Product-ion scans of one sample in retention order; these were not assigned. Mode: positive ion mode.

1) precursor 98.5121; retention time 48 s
88.0239,0.530
90.5238,0.439
96.0100,0.159
98.5140,1.000

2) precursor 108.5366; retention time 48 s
77.9981,1.000
90.9479,0.952
96.0119,0.936
96.0587,0.548
98.9480,0.548
99.0113,0.758
99.1261,0.613

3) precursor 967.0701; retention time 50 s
175.9855,0.188
320.9208,0.122
334.0616,0.153
342.9135,0.156
448.9456,0.125
453.9508,0.163
457.7239,0.170
540.6591,0.111
545.9480,0.188
564.9480,0.108
592.9756,0.153
631.7842,0.128
646.7064,0.115
675.9357,0.108
677.9891,0.153
678.9625,0.118
789.3685,0.132
789.9662,0.115
790.0110,0.135
827.6786,0.188
867.7277,0.163
878.8835,0.198
890.8224,0.135
922.0089,1.000
923.0110,0.500
924.0229,0.212
924.9144,0.111
927.0195,0.118

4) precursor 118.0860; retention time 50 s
98.9539,0.348
118.0861,1.000

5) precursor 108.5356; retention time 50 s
87.0085,0.362
87.2590,0.041
97.5117,0.189
98.5116,1.000
99.1913,0.117

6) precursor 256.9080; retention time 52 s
141.0586,0.339
153.0097,0.409
168.0316,0.488
181.1200,0.331
233.9188,0.449
239.1487,1.000
240.1561,0.496

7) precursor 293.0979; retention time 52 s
106.0043,0.224
114.0583,0.333
132.0679,0.455
160.0585,1.000
209.9459,0.282
247.0878,0.295
268.9529,0.314
291.1509,0.090

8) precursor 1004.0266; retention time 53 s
490.0629,0.260
494.4647,0.231
541.8664,0.207
626.6832,0.278
858.7276,0.183
875.0867,0.207
943.9904,1.000
944.9785,0.195
946.0000,0.124
946.9846,0.112
949.0350,0.112

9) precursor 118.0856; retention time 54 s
116.9670,0.328
117.0433,0.116
118.0868,1.000
118.1233,0.288

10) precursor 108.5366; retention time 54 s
87.0038,0.298
96.0118,0.360
97.5451,0.057
98.5107,1.000
103.8256,0.140

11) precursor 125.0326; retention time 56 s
83.5138,1.000
86.8380,0.087
90.0195,0.811
113.4242,0.406

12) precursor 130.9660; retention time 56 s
90.0572,0.576
99.0232,0.588
109.0156,0.717
111.0236,1.000
113.9626,0.729
114.1049,0.800

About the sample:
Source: Homo sapiens
Mass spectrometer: maXis
Run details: method: C18 positive ESI, maXis Q-TOF; time: week 9; treatment: personal products resumed; material: skin swab, Armpit; clinical group: healthy
Data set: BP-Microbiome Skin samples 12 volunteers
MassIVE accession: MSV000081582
